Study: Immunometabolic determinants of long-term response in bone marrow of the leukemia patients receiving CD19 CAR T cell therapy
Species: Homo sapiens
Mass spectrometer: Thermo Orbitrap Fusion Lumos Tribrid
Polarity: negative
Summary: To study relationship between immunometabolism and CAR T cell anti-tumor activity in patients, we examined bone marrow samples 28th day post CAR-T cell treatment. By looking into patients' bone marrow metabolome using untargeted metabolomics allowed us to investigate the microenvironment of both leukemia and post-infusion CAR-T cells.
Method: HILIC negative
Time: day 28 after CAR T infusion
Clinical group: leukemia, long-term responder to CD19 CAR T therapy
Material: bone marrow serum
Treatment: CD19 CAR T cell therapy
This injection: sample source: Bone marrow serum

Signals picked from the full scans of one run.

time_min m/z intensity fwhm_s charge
5.65 305.056 7.2e4 7 -
5.66 496.305 9.9e4 4 1
5.66 435.252 7.3e4 3 -
5.67 581.241 3.7e5 4 1
5.68 433.236 4.8e5 3 1
5.69 194.906 4.6e5 9 -
5.69 117.929 3.6e5 16 -
5.69 277.005 2.6e5 10 -
5.69 272.883 2.4e5 8 -
5.69 185.963 2.0e5 14 -
5.69 532.236 1.7e5 3 -
5.69 235.954 1.5e5 9 -
5.69 255.621 1.1e5 2 -
5.69 409.236 1.1e5 3 -
5.69 118.927 9.9e4 15 -
5.69 213.038 9.9e4 11 -
5.69 317.638 9.6e4 2 -
5.69 286.912 9.4e4 8 -
5.69 195.906 7.1e4 9 -
5.70 224.079 7.9e5 5 1
5.70 195.052 6.4e5 7 1
5.70 331.176 4.3e5 2 1
5.70 114.934 1.7e5 15 -
5.70 181.000 1.5e5 18 -
5.70 227.104 7.4e4 2 -
5.70 254.063 7.3e4 11 -
5.70 208.935 1.9e5 9 -
5.70 103.044 1.7e5 12 -
5.70 146.966 1.3e5 9 -
5.70 304.080 9.9e4 4 -
5.70 141.092 6.4e4 3 -
5.71 103.043 3.9e5 6 -
5.71 232.925 2.7e5 8 -
5.71 427.180 1.2e5 2 -
5.71 134.061 9.0e4 4 -
5.71 260.054 8.5e4 3 -
5.71 286.951 8.1e4 9 -
5.71 263.029 6.6e4 3 -
5.72 172.958 4.1e5 8 -
5.72 236.953 1.1e5 9 -
5.72 313.931 1.0e5 8 -
5.72 210.932 8.9e4 9 -
5.72 292.891 6.6e4 8 -
5.73 73.030 8.6e5 3 -
5.73 497.276 2.0e5 3 1
5.73 226.978 8.9e4 16 -
5.73 256.961 7.4e4 10 -
5.73 178.297 6.5e4 5 -
5.74 530.310 2.0e5 2 -
5.74 313.119 6.8e4 4 -
5.75 557.122 4.5e5 3 1
5.75 255.631 1.5e5 3 2
5.75 234.976 1.2e5 10 -
5.76 507.224 4.3e5 2 1
5.76 269.151 1.2e5 3 -
5.76 660.223 1.1e5 2 -
5.76 305.060 7.7e4 5 -
5.76 112.990 7.1e4 6 -
5.77 179.038 2.1e5 29 -
5.77 310.187 2.0e5 3 -
5.77 154.037 2.0e5 10 -
5.77 514.285 1.8e5 2 1
5.77 266.161 1.4e5 3 -
5.77 154.947 1.4e5 7 -
5.77 295.115 1.4e5 3 -
5.77 111.031 1.3e5 12 -
5.77 269.135 1.0e5 3 -
5.77 221.031 8.6e4 6 -
5.77 147.066 7.3e4 11 -
5.78 217.003 5.1e5 11 1
5.78 196.994 2.7e5 6 -
5.78 328.162 1.4e5 3 2
5.78 433.236 1.1e5 3 -
5.78 134.047 8.1e4 27 -
5.78 138.031 8.0e4 40 -
5.79 583.257 2.5e5 4 1
5.79 144.045 2.3e5 4 -
5.79 190.054 2.3e5 4 -
5.79 198.090 1.4e5 3 -
5.79 123.020 1.2e5 12 -
5.79 242.116 8.5e4 3 -
5.79 208.935 3.7e5 2 -
5.79 188.035 2.8e5 4 1
5.79 123.902 2.4e5 8 -
5.79 210.931 1.5e5 3 -
5.79 112.989 1.4e5 8 -
5.79 160.999 1.2e5 3 -
5.79 125.900 9.3e4 8 -
5.79 287.612 8.8e4 2 -
5.79 116.972 8.4e4 3 -
5.80 146.966 1.6e5 2 -
5.80 174.046 1.4e5 3 -
5.80 176.043 9.1e4 3 -
5.81 201.802 1.9e5 3 -
5.81 119.947 1.6e5 3 -
5.81 444.276 1.1e5 3 -
5.81 236.953 1.1e5 3 -
5.81 193.815 9.3e4 3 -
5.81 154.869 7.9e4 3 -
5.81 161.914 6.6e4 3 -
5.82 263.950 7.1e5 3 1
5.82 132.900 7.0e5 4 -
5.82 153.869 6.5e5 4 -
5.82 155.866 4.1e5 4 -
5.82 170.833 3.8e5 3 -
5.82 213.017 3.2e5 4 -
5.82 239.905 3.0e5 3 -
5.82 223.029 2.5e5 3 -
5.82 194.906 2.5e5 7 -
5.82 227.044 2.4e5 4 -
5.82 191.020 2.4e5 5 -
5.82 225.026 2.3e5 3 -
5.82 168.836 2.3e5 3 -
5.82 162.843 2.3e5 3 -
5.82 226.996 2.2e5 5 -
5.82 164.839 2.1e5 3 -
5.82 166.018 2.0e5 11 -
5.82 241.903 1.8e5 4 -
5.82 172.831 1.8e5 3 -
5.82 163.040 1.6e5 3 -
5.82 157.037 1.6e5 5 -
5.82 173.004 1.4e5 8 -
5.82 199.038 1.4e5 4 -
5.82 329.153 1.3e5 3 -
5.82 169.834 1.3e5 5 -
5.82 138.890 1.3e5 4 -
5.82 79.957 1.3e5 4 -
5.82 137.987 1.3e5 4 -
5.82 195.045 1.2e5 3 -
5.82 167.837 1.2e5 5 -
5.82 166.836 1.1e5 4 -
5.82 371.105 1.1e5 3 -
5.82 215.033 1.1e5 4 -
5.82 192.030 1.0e5 10 -
5.82 225.052 9.9e4 4 -
5.82 200.033 9.1e4 4 -
5.82 152.884 9.0e4 2 -
5.82 215.014 8.5e4 4 -
5.82 150.887 8.3e4 3 -
5.82 229.041 8.0e4 4 -
5.82 220.971 7.7e4 3 -
5.82 157.863 7.7e4 3 -
5.82 228.993 7.5e4 4 -
5.82 201.026 7.2e4 5 -
5.82 238.913 6.9e4 3 -
5.82 148.040 6.9e4 12 -
5.82 174.829 6.9e4 4 -
5.83 94.925 1.1e6 3 -
5.83 128.999 3.7e5 3 -
5.83 144.870 3.2e5 3 -
5.83 146.867 3.1e5 3 -
5.83 130.996 2.4e5 3 -
5.83 160.936 2.1e5 4 -
5.83 96.922 1.7e5 3 -
5.83 108.902 1.2e5 3 -
5.83 148.864 8.8e4 3 -
5.83 110.899 7.7e4 3 -
5.83 249.088 7.1e4 2 -
5.84 255.822 9.5e5 5 -
5.84 176.039 3.9e5 4 -
5.84 261.892 2.0e5 5 -
5.84 263.889 1.3e5 4 -
5.84 96.970 6.9e4 5 -
5.85 257.819 9.0e5 5 -
5.85 73.029 7.4e5 9 -
5.85 259.816 2.9e5 5 -
5.85 219.845 1.5e5 6 -
5.85 488.193 1.4e5 3 1
5.85 116.010 1.1e5 8 -
5.85 221.842 8.7e4 5 -
5.85 256.822 6.5e4 5 -
5.86 267.073 5.3e5 5 1
5.86 465.250 2.0e5 3 -
5.87 70.946 4.2e5 4 -
5.87 505.209 9.1e4 2 -
5.87 208.935 8.6e4 6 -
5.87 303.050 8.0e4 5 -
5.88 309.101 1.1e6 2 1
5.88 158.082 1.4e5 3 -
5.89 166.132 3.5e5 3 1
5.91 139.985 1.4e5 6 -
5.93 103.040 8.7e5 2 -
5.97 72.943 3.8e5 2 -
5.99 87.973 3.4e5 10 -
5.99 265.111 1.3e5 2 -
6.01 106.923 7.8e4 15 -
6.02 70.946 7.3e5 16 -
6.02 72.943 6.4e5 4 -
6.02 87.973 4.4e5 7 -
6.02 142.973 3.7e5 16 -
6.02 140.976 3.4e5 16 -
6.02 89.970 3.1e5 15 -
6.02 195.976 2.3e5 15 -
6.02 193.979 1.9e5 13 -
6.02 123.949 1.4e5 16 -
6.02 125.946 1.3e5 16 -
6.02 74.940 1.2e5 13 -
6.02 144.970 1.0e5 17 -
6.02 197.973 1.0e5 15 -
6.02 108.920 9.1e4 15 -
